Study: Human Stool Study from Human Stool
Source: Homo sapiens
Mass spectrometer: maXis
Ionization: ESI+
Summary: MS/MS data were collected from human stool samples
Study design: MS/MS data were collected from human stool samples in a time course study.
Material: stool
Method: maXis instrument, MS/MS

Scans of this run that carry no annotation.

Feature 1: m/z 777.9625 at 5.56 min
375.2047/85
309.1878/120
265.1623/126
254.1441/167
232.1259/292
221.1382/254
210.1170/309
188.1016/490
180.1018/241
177.1118/849
175.0979/129
168.1040/121
166.0905/484
146.0961/157
144.0767/840
133.0858/1000
131.0698/104
117.0930/123

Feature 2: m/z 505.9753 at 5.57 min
307.1475/71
180.1027/314
178.1181/69
177.1114/422
168.1000/69
166.0900/151
159.0915/62
155.0976/184
146.0922/136
144.0779/104
142.0347/69
137.0623/61
134.0911/92
133.0853/1000
124.0807/283
120.0824/70
117.0899/90
102.0684/523

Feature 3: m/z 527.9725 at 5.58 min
525.2842/110
481.2578/107
437.2315/100
393.2039/108
349.1797/79
221.1355/183
177.1097/694
175.0937/64
168.1043/66
166.0875/111
155.0972/108
146.0925/197
144.0749/253
134.0874/72
133.0847/1000
131.0685/65
124.0800/389
102.0667/415

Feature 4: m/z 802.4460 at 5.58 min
802.4464/1000
800.4531/34
799.9492/35
799.4370/29
569.3145/12
287.1378/12
265.1607/13
232.1234/24
221.1369/27
210.1160/40
188.1003/55
178.1125/14
177.1093/87
166.0885/73
144.0753/103
134.0875/15
133.0846/108
131.0682/13

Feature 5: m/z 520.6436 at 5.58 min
221.1369/65
180.0982/43
178.1131/71
177.1098/358
175.0942/40
168.1028/55
155.0970/95
146.0924/150
134.0877/43
133.0845/1000
131.0692/36
124.0798/279
117.0896/49
115.0757/40
113.0603/59
111.0726/87
102.0664/536
89.0593/33

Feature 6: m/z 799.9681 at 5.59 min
789.4385/67
375.1942/70
287.1399/67
265.1621/92
254.1383/78
232.1245/130
221.1356/287
210.1144/152
188.1000/338
177.1097/753
175.0915/92
166.0873/549
157.0813/79
155.0985/68
144.0753/677
134.0882/86
133.0847/1000
131.0680/72

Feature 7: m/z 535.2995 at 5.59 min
525.2789/97
481.2510/93
221.1359/204
218.0984/99
210.1130/125
188.1007/195
180.0994/148
177.1096/742
174.0690/139
166.0876/371
155.0969/96
152.0570/150
146.0929/113
144.0752/692
137.0629/153
133.0844/1000
124.0792/139
102.0668/161

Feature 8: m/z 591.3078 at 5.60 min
591.3066/91
470.2565/308
469.2462/20
468.2384/41
467.2311/31
466.2246/32
423.2425/49
422.2356/32
408.2185/11
345.1747/230
344.1665/109
343.1589/53
301.1766/32
300.1737/246
299.1707/1000
285.1546/12
180.0977/23
166.0828/24

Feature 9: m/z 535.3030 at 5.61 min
221.1330/79
180.0963/34
178.1122/58
177.1086/493
175.0919/52
166.0854/92
159.0999/70
155.0961/163
152.0572/33
146.0905/234
144.0736/72
134.0866/67
133.0831/1000
131.0675/63
124.0778/298
117.0886/41
111.0714/39
102.0661/417

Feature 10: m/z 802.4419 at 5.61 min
802.4388/1000
799.4317/69
221.1343/172
199.1205/102
180.0983/68
178.1130/69
177.1086/533
175.0931/84
168.1034/76
155.0969/201
146.0917/119
144.0738/180
134.0861/127
133.0831/688
131.0665/82
124.0791/221
117.0906/68
102.0667/313

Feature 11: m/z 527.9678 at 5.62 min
437.2313/240
265.1564/185
224.0795/161
180.0958/391
177.1074/906
168.0986/157
161.0570/163
155.0953/199
150.0859/207
147.0353/185
146.0931/269
145.0137/172
144.0750/468
134.0850/199
133.0824/1000
124.0783/333
111.0737/177
102.0659/234

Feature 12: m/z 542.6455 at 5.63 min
525.2744/102
481.2545/88
437.2304/89
393.2074/85
349.1747/80
305.1525/70
221.1345/164
180.0984/74
177.1087/620
168.1020/98
166.0863/136
155.0965/139
146.0911/213
144.0754/317
134.0875/115
133.0836/1000
124.0786/330
102.0661/425

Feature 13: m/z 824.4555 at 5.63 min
824.4570/1000
821.9583/39
821.4458/22
265.1635/25
221.1344/69
210.1135/59
188.1002/66
180.0989/33
178.1119/26
177.1094/126
175.0925/36
173.1263/24
166.0876/102
159.0977/28
155.0932/22
144.0738/105
133.0841/208
124.0775/24

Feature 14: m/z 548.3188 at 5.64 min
422.2366/76
298.1620/150
272.1440/70
221.1332/146
188.0979/67
180.1000/83
178.1135/65
177.1091/496
175.0931/80
166.0879/134
155.0967/141
146.0907/235
144.0745/215
134.0883/83
133.0839/1000
131.0652/73
124.0787/226
102.0655/456

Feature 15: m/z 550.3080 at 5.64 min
422.2377/40
298.1631/66
221.1337/68
180.0987/42
178.1144/42
177.1099/436
175.0947/43
168.1026/47
166.0862/84
155.0958/197
146.0908/182
144.0736/83
134.0873/81
133.0840/1000
124.0794/327
117.0888/43
111.0717/56
102.0667/364

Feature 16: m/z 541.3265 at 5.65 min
481.2516/106
437.2301/104
221.1354/199
182.0571/100
180.0992/191
177.1079/486
175.0892/97
168.0994/138
166.0857/253
155.0976/161
146.0920/250
144.0751/223
134.0882/95
133.0834/1000
131.0669/93
124.0782/185
111.0712/101
102.0671/422

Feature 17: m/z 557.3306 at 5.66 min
525.2899/83
481.2647/93
437.2349/100
393.2111/108
349.1841/108
221.1391/160
180.1022/83
177.1120/774
168.1060/88
166.0891/155
155.0987/111
146.0942/246
144.0771/269
134.0883/112
133.0863/1000
131.0688/73
124.0808/308
102.0682/416

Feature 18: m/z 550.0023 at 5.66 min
422.2411/63
298.1665/79
221.1354/64
180.1000/57
178.1143/51
177.1126/500
175.0961/50
155.0984/152
146.0936/171
144.0783/55
134.0903/74
133.0861/1000
131.0689/69
124.0807/400
117.0908/43
115.0761/58
111.0727/78
102.0681/537

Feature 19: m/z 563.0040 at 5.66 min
393.2038/84
232.1272/67
221.1390/182
210.1170/67
188.1030/148
178.1150/68
177.1119/570
174.0728/86
166.0897/260
155.0984/98
152.0587/102
146.0943/136
144.0763/486
134.0876/70
133.0864/1000
131.0646/73
124.0810/198
102.0679/223

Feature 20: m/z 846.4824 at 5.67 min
846.4824/1000
844.4915/33
843.9767/45
843.4748/48
265.1659/35
254.1420/37
232.1293/41
221.1380/64
210.1163/35
188.1021/75
180.1018/39
177.1122/186
166.0898/141
155.0971/34
144.0770/154
133.0862/241
124.0818/31
102.0674/45

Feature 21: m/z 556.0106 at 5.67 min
481.2653/107
437.2390/140
393.2115/78
221.1373/226
210.1150/78
188.1018/131
180.1023/117
178.1157/89
177.1116/696
168.1052/159
166.0908/124
155.0983/197
146.0938/302
144.0763/365
134.0894/76
133.0861/1000
124.0805/423
102.0679/320

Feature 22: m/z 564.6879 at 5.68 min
221.1427/63
199.1272/32
180.1074/36
178.1188/45
177.1157/468
175.1000/31
168.1083/35
155.1013/119
146.0958/168
144.0807/43
134.0922/69
133.0888/1000
131.0732/60
124.0831/293
117.0928/45
115.0790/31
111.0748/48
102.0698/381

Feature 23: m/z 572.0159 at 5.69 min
569.3228/76
525.3009/82
481.2737/94
437.2423/127
393.2186/98
349.1907/81
221.1421/186
190.1222/75
188.1058/93
177.1152/750
166.0927/176
155.1022/136
146.0962/239
144.0791/332
134.0918/99
133.0886/1000
124.0833/296
102.0703/348

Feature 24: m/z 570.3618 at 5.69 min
525.2972/81
481.2721/82
437.2454/102
393.2178/111
349.1876/60
221.1432/159
178.1185/71
177.1153/679
168.1097/100
166.0923/175
155.1010/182
146.0962/224
144.0792/364
134.0919/89
133.0889/1000
131.0723/76
124.0831/399
102.0696/415

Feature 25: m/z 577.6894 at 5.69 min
221.1421/208
210.1201/125
196.0900/91
188.1070/259
180.1040/67
178.1178/64
177.1153/705
174.0754/72
166.0928/397
155.1008/86
152.0630/104
146.0964/118
144.0797/600
137.0658/71
134.0934/65
133.0883/1000
124.0832/222
102.0698/139

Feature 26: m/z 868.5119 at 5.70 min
868.5153/1000
866.5163/37
866.0147/48
865.5029/24
833.4843/17
254.1474/41
232.1346/36
221.1415/51
210.1192/29
188.1068/42
180.1036/16
177.1162/171
175.1009/26
166.0925/111
144.0790/146
133.0888/157
131.0726/22
122.0654/18

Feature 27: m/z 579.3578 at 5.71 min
221.1420/98
188.1056/36
180.1049/48
178.1165/36
177.1152/496
175.0991/54
168.1079/47
166.0921/114
155.1018/126
146.0969/210
144.0787/67
134.0920/87
133.0885/1000
131.0720/61
124.0826/290
117.0936/36
111.0750/46
102.0701/411

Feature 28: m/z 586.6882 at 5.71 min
569.3223/71
525.2999/79
437.2435/72
393.2165/93
221.1428/195
199.1303/71
188.1067/74
177.1150/691
175.0995/67
168.1098/77
166.0919/249
155.1019/123
146.0970/204
144.0794/418
134.0919/81
133.0886/1000
124.0827/433
102.0698/322

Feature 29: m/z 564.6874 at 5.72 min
547.3358/138
440.2614/101
423.2604/154
422.2525/279
316.1821/90
315.1778/230
221.1392/150
180.1041/171
177.1152/486
166.0961/93
155.0998/148
146.0950/221
144.0793/161
134.0952/173
133.0881/1000
131.0724/97
124.0840/226
102.0689/506

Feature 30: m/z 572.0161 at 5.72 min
570.3264/97
437.2460/195
349.1923/139
221.1412/104
210.1196/108
182.1224/96
180.1041/188
178.1164/98
177.1150/578
167.1027/117
166.0905/125
155.1033/115
146.0972/277
144.0794/273
133.0878/1000
131.0703/110
124.0808/249
102.0704/256
